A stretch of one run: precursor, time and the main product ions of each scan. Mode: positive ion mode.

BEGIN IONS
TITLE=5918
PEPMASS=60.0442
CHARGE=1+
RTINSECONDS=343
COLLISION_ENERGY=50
60.044 100
43.018 37
42.034 3
END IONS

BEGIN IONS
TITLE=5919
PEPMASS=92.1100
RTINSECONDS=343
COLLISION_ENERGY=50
92.110 100
47.053 82
74.087 74
44.048 37
57.004 30
END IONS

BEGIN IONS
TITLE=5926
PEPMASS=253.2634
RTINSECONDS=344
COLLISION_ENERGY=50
253.263 100
89.591 24
138.119 23
107.949 20
228.416 20
73.171 19
END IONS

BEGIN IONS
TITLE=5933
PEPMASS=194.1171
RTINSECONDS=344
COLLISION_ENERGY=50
135.044 100
194.117 43
107.049 24
58.065 21
83.065 9
END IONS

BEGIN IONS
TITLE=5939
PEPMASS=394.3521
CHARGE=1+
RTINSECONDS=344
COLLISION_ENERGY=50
66.822 100
65.445 96
384.985 95
116.924 84
END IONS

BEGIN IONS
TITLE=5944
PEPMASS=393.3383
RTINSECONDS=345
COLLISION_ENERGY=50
322.254 100
215.164 38
304.897 30
251.162 30
END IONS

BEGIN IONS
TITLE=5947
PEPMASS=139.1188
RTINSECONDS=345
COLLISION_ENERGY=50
92.110 100
74.087 13
47.053 8
121.039 3
END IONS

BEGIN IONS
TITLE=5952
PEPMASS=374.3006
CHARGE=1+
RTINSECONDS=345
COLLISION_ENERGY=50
250.278 100
79.380 94
291.071 92
54.049 79
256.655 76
END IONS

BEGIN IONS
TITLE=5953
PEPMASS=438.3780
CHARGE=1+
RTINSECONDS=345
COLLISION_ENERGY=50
56.448 100
68.336 100
50.664 99
77.431 97
66.358 96
228.424 85
END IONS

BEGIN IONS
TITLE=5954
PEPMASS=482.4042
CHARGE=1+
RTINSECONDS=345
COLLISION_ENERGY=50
53.010 100
193.003 95
73.740 91
52.273 88
END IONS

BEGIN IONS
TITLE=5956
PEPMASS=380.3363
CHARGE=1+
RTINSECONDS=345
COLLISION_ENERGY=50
224.716 100
97.260 95
69.985 94
69.271 89
END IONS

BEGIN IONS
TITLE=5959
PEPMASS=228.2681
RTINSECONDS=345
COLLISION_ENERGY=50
228.266 100
95.085 90
137.488 76
60.261 73
60.878 69
185.394 64
163.242 59
END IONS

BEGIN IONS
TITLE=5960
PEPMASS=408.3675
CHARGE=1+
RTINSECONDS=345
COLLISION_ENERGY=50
61.863 100
78.418 86
63.166 82
136.508 78
115.534 77
221.599 72
END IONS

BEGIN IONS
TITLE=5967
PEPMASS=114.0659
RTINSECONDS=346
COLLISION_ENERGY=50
44.049 100
114.066 77
73.057 22
59.980 19
END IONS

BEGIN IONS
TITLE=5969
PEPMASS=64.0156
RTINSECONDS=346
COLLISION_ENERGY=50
40.632 100
62.103 93
49.221 92
58.315 92
43.855 89
51.749 86
43.467 82
53.258 82
60.972 82
40.545 82
END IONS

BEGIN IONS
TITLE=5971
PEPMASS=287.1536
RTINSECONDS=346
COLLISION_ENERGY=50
177.068 100
180.081 91
97.005 59
63.008 30
57.909 25
253.927 24
END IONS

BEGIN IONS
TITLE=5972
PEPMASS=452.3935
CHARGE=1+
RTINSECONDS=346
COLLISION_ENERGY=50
89.060 100
94.096 91
132.141 87
73.011 86
END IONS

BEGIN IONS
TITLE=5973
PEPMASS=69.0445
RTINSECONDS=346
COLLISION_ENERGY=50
69.045 100
42.676 14
END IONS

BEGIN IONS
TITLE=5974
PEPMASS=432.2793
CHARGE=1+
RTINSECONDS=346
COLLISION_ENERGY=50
250.118 100
51.467 95
51.505 90
183.939 89
69.461 88
73.429 88
264.490 88
89.544 81
END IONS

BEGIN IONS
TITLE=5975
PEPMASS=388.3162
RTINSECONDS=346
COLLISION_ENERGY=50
89.059 100
80.603 87
71.199 78
70.377 78
94.832 76
55.387 76
78.383 75
59.333 75
END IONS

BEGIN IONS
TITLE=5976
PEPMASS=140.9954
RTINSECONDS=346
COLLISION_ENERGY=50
48.577 100
58.933 100
117.969 95
END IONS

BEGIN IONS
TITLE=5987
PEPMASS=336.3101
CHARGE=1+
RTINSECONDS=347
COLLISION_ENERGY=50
56.030 100
195.014 99
51.407 88
68.039 87
161.347 85
69.486 83
100.637 80
END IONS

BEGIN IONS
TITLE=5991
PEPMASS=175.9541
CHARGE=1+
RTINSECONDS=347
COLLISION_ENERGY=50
44.183 100
48.081 86
END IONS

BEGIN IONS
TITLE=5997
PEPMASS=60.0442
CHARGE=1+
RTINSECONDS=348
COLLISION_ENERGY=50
60.044 100
43.018 33
42.034 2
END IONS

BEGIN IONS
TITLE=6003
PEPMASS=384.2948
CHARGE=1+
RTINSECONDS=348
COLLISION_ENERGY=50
59.049 100
237.835 73
238.170 71
246.797 69
172.847 68
50.917 61
END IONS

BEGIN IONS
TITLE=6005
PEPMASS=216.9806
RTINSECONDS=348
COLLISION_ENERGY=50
166.316 100
85.173 93
60.137 92
65.803 91
END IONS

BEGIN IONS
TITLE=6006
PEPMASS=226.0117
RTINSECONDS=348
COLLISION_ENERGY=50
91.931 100
81.653 85
75.257 84
END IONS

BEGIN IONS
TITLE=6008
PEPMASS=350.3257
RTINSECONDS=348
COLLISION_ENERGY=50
58.765 100
74.737 96
69.291 90
142.469 90
59.683 87
304.793 83
62.808 83
END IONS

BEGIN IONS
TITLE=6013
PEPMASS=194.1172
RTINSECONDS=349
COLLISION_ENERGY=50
135.044 100
194.118 69
58.065 30
107.049 21
END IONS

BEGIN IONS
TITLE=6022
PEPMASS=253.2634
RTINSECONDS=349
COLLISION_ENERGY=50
253.262 100
68.849 23
144.128 22
END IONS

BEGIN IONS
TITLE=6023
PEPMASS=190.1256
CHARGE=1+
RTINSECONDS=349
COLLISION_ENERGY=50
78.001 100
82.636 92
190.126 89
80.072 84
63.643 83
46.091 79
79.719 77
45.517 75
69.454 69
END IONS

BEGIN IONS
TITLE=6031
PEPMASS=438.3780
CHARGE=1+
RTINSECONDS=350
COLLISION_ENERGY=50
57.326 100
72.532 97
207.048 92
308.617 91
56.356 90
123.233 87
258.003 84
69.866 75
END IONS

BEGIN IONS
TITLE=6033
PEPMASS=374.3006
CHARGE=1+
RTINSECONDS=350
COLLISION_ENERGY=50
65.518 100
94.666 93
112.102 92
94.951 90
70.841 81
END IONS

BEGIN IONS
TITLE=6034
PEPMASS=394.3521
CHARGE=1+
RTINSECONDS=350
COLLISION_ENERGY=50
323.258 100
54.323 85
73.783 72
END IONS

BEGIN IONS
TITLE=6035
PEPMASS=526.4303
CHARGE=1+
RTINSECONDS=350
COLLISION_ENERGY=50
89.059 100
408.386 84
161.963 81
330.939 79
END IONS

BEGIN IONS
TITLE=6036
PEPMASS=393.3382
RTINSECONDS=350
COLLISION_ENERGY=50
322.254 100
251.165 26
132.054 21
69.177 19
58.732 18
END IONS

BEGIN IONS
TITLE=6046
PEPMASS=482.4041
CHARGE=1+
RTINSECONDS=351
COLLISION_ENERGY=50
89.060 100
120.225 51
198.585 46
END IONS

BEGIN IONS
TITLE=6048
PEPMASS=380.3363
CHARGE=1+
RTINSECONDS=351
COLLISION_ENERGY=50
63.710 100
129.224 98
57.070 98
END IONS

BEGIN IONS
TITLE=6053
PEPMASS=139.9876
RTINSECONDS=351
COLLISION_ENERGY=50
116.972 100
44.541 66
115.328 59
73.269 57
117.436 57
60.805 55
END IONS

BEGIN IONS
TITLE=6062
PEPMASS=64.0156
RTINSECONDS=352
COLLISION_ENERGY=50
59.556 100
42.434 99
57.511 92
51.669 86
END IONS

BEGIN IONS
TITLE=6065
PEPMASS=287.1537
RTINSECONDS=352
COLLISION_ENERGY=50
180.081 100
177.068 88
181.088 38
97.005 32
99.081 25
103.881 24
71.013 23
END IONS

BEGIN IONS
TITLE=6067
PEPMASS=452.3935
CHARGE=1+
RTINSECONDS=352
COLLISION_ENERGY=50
217.343 100
177.999 95
64.722 90
178.878 86
END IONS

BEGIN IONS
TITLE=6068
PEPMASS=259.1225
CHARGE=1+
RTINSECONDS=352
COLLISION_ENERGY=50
167.073 100
100.318 52
52.306 50
59.006 41
END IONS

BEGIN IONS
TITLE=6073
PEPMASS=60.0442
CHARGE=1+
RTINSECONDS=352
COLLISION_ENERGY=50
60.044 100
43.018 35
42.034 2
END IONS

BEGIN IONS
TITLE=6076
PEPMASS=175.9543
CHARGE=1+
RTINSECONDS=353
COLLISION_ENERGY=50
69.634 100
100.811 94
68.888 90
END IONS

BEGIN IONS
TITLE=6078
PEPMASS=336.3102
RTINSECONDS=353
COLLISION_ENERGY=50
61.026 100
265.199 99
141.096 93
71.079 90
END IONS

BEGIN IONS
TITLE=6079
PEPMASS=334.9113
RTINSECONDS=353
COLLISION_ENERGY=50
63.910 100
60.467 98
87.474 94
92.623 83
67.224 81
94.278 80
END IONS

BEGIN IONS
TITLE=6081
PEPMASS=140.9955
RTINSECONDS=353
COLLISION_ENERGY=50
117.970 100
58.933 58
138.677 47
73.387 43
END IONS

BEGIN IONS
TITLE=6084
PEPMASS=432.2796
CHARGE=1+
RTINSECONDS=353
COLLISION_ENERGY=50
166.521 100
171.336 98
89.099 94
65.300 90
193.500 85
183.898 79
117.651 79
167.285 78
82.452 74
61.910 74
END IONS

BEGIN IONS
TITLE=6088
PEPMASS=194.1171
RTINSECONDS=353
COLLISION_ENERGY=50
135.044 100
194.118 35
58.065 25
107.049 17
93.970 9
END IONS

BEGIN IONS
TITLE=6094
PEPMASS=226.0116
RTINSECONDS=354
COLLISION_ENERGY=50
115.185 100
86.521 98
END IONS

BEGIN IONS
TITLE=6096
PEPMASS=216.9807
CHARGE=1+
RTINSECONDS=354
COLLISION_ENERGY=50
117.841 100
159.593 82
108.765 75
END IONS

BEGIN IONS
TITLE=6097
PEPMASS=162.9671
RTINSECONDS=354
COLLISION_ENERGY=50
43.159 100
50.465 98
85.751 98
100.279 94
99.817 94
83.025 91
END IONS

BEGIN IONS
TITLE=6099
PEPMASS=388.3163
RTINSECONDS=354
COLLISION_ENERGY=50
371.626 100
53.177 99
189.143 96
157.769 90
93.096 88
END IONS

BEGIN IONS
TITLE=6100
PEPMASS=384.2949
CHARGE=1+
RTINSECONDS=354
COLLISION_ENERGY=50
59.049 100
176.654 83
360.539 78
185.035 70
107.019 70
136.218 69
136.605 68
END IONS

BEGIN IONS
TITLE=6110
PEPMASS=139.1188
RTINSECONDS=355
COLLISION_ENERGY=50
139.123 100
92.110 66
121.040 27
74.086 15
47.993 10
END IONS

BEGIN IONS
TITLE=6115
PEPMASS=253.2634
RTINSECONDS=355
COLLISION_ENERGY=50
253.264 100
54.219 28
59.129 28
78.018 28
58.136 28
END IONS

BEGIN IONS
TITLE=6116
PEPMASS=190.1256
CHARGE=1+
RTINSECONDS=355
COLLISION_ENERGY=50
169.241 100
161.501 90
112.218 89
183.698 85
45.753 84
46.481 82
83.385 79
48.658 79
END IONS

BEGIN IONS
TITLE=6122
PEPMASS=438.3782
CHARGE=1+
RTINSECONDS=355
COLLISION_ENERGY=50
104.676 100
89.060 98
75.512 92
251.667 85
147.892 80
244.352 79
END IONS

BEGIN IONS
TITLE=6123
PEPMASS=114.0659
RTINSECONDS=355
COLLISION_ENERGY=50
44.049 100
114.066 78
88.062 18
48.077 15
END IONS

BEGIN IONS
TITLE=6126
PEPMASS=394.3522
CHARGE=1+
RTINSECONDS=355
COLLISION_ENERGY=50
394.347 100
323.254 87
83.631 64
107.821 63
96.409 63
END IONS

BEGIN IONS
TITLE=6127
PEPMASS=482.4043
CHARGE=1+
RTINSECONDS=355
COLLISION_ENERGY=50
89.060 100
70.771 79
340.674 73
360.818 69
79.181 69
149.330 68
64.098 65
248.438 64
193.563 60
END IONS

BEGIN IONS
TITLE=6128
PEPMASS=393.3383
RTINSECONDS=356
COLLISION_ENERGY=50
322.251 100
251.168 26
305.236 23
348.807 22
67.075 20
322.209 20
205.241 20
END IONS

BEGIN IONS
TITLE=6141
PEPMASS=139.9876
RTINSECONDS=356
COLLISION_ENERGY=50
116.971 100
84.155 51
81.768 49
END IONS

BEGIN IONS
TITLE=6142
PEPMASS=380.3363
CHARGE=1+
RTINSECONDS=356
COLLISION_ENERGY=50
108.338 100
54.295 99
50.144 96
END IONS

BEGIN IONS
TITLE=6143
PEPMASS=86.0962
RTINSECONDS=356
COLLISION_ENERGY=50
86.096 100
60.364 46
END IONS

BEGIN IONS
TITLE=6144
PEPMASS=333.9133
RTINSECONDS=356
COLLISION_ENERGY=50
91.054 100
92.058 49
58.065 33
118.160 14
END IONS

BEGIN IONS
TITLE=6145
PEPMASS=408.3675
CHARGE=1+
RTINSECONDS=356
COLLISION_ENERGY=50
134.099 100
192.130 97
297.588 94
77.031 93
78.388 91
152.435 91
END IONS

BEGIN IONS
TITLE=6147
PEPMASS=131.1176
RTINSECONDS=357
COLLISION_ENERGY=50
131.118 100
95.476 26
END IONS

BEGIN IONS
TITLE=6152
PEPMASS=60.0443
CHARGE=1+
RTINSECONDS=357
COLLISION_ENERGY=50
60.044 100
43.018 36
42.034 3
END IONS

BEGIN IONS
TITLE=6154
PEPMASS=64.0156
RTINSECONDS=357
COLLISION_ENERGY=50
61.242 100
51.545 98
49.321 95
58.727 91
41.628 90
46.096 85
END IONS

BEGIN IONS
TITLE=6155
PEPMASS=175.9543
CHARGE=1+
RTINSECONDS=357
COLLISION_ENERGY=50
128.481 100
134.929 94
64.606 79
83.955 78
119.229 78
42.717 77
98.735 73
50.522 72
55.339 68
END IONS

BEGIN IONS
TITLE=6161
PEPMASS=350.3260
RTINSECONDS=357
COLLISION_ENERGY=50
112.930 100
95.152 99
76.868 99
122.813 97
334.908 86
99.136 84
204.336 84
END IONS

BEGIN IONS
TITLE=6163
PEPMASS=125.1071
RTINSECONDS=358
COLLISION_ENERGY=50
125.107 100
58.039 16
53.026 16
END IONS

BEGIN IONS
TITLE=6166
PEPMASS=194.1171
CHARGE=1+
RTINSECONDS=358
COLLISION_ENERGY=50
135.044 100
194.117 56
58.065 36
107.049 25
78.092 7
END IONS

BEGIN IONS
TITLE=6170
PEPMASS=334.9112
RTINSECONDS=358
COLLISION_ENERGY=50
294.135 100
226.850 96
141.038 88
198.877 86
END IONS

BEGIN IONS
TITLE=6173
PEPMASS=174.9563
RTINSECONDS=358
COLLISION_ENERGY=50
121.509 100
52.540 94
54.380 92
158.653 86
77.358 82
55.343 76
END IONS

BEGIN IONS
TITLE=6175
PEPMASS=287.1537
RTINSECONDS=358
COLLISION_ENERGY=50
180.081 100
177.068 85
97.005 48
72.911 26
117.093 25
END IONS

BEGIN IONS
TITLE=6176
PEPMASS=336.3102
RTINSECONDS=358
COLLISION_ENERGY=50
51.923 100
106.700 92
115.423 91
177.221 88
69.945 88
106.691 86
90.647 83
END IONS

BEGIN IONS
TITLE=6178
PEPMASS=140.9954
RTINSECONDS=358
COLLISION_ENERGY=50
87.586 100
94.560 99
53.181 92
93.536 88
69.745 81
END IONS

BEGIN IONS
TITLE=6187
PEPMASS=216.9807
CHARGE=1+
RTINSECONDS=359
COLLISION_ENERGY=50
83.556 100
71.536 99
66.010 97
61.899 83
51.105 81
END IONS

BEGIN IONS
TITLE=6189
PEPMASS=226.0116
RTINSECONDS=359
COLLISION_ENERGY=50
152.304 100
72.247 92
95.001 82
60.446 80
101.505 80
178.315 79
87.388 76
END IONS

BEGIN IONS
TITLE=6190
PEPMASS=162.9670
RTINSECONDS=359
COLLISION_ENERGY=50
110.370 100
84.174 88
117.140 83
57.920 81
53.814 80
51.773 78
75.326 77
49.704 76
END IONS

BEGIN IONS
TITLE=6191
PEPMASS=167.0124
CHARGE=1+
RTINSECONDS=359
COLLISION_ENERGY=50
84.960 100
73.530 57
61.938 54
103.265 51
57.619 51
END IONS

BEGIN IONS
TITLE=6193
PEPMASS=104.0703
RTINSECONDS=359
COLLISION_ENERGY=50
58.065 100
END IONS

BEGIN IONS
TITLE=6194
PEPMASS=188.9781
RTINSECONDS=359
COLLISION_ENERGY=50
173.314 100
48.448 92
185.978 90
64.676 86
71.248 79
64.104 78
END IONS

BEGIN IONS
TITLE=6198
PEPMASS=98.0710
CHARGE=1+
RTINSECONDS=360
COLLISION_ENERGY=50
98.071 100
58.440 45
END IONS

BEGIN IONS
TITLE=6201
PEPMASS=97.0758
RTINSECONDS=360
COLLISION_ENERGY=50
97.076 100
70.551 8
END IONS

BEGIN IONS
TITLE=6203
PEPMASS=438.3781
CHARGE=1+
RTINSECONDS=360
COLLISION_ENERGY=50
89.060 100
261.725 90
151.796 89
63.678 86
50.202 83
168.993 81
END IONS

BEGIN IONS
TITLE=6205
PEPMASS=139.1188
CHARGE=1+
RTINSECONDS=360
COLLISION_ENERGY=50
139.123 100
92.110 69
121.040 19
74.086 11
65.940 11
END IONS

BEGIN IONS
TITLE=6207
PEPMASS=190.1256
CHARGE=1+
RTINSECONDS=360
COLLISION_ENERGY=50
57.621 100
92.446 90
END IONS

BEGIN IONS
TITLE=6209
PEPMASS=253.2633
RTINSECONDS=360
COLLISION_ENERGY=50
253.264 100
200.526 24
75.281 24
96.425 22
146.202 21
137.414 21
END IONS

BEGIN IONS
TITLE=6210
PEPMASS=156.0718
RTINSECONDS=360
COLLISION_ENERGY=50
60.057 100
63.017 67
109.063 55
138.048 27
END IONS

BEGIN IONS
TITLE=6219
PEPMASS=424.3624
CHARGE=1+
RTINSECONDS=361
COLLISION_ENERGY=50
63.797 100
58.924 98
95.321 86
121.681 85
145.159 83
142.521 77
51.055 77
END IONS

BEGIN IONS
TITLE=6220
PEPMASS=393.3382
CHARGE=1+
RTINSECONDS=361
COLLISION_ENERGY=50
322.251 100
251.169 31
93.860 19
232.749 19
266.089 18
END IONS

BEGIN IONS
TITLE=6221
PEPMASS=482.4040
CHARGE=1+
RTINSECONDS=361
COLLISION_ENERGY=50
89.059 100
462.281 78
200.023 75
259.582 73
63.167 69
62.562 66
63.162 64
END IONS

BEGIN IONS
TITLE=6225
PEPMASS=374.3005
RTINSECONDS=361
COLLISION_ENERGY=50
209.907 100
85.866 81
123.972 77
140.849 76
END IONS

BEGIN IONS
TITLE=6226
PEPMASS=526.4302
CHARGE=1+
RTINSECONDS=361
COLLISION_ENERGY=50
317.785 100
465.565 91
271.712 90
67.056 83
END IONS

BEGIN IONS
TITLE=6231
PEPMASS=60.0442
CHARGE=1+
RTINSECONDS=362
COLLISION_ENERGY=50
60.044 100
43.018 34
42.034 3
END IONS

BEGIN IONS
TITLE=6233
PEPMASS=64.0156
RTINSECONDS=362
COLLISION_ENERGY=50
58.708 100
END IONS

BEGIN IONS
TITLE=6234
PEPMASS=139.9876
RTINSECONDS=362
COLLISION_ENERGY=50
116.972 100
57.935 40
96.614 38
67.659 37
82.424 33
44.043 31
46.261 30
END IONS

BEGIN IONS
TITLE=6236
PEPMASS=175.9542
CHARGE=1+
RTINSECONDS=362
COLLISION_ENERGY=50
115.615 100
92.434 83
60.117 77
44.098 76
63.073 70
139.255 69
41.697 65
40.840 64
END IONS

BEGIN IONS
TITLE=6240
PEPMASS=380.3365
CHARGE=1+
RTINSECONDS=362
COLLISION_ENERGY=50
260.916 100
50.367 100
94.318 94
112.149 87
END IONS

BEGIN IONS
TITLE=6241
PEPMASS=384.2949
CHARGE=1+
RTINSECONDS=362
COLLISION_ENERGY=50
91.246 100
181.618 90
64.763 89
316.852 88
END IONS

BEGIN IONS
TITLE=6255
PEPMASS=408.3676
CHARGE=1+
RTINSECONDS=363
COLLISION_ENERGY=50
52.687 100
56.716 97
147.387 96
68.386 90
99.365 88
END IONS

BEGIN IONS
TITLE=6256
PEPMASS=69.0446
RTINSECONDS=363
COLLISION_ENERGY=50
69.045 100
45.446 14
62.933 13
57.139 12
50.992 12
47.635 12
END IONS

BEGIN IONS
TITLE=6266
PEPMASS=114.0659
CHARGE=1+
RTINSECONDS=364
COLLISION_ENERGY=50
114.066 100
44.049 84
END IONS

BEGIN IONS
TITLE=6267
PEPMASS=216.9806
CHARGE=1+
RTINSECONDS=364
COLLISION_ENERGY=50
67.113 100
78.842 97
51.266 93
END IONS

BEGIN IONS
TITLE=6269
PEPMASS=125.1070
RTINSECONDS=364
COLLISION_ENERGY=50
125.107 100
111.947 21
43.038 17
END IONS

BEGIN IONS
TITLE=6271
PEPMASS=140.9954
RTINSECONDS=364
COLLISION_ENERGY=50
117.970 100
58.933 85
68.024 43
END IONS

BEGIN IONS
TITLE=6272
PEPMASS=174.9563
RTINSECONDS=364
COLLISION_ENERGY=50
78.890 100
130.280 99
123.585 97
160.014 92
END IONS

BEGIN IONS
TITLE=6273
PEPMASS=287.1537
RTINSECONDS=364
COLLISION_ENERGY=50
177.068 100
180.081 90
97.005 37
181.091 36
117.066 35
176.884 34
86.031 28
END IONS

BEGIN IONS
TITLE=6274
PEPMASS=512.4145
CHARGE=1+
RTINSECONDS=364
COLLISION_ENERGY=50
254.293 100
61.057 94
195.026 93
95.595 90
END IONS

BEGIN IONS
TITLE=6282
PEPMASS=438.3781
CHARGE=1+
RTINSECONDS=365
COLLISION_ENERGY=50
89.059 100
164.045 71
84.969 53
101.033 51
END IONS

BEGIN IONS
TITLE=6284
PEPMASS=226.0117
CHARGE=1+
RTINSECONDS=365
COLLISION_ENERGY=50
59.670 100
126.078 100
106.199 99
167.221 98
131.375 96
END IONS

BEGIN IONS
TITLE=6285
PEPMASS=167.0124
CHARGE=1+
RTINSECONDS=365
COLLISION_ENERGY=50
84.960 100
53.889 68
102.404 66
END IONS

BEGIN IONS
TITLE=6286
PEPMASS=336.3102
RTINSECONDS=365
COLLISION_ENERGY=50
185.220 100
94.722 83
92.319 82
51.828 75
END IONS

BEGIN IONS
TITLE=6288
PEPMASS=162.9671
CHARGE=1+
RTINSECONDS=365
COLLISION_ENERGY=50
49.907 100
65.507 92
112.522 90
76.213 85
67.118 80
46.289 75
END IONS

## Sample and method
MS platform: Thermo Orbitrap Exploris 240
Run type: blank
Study: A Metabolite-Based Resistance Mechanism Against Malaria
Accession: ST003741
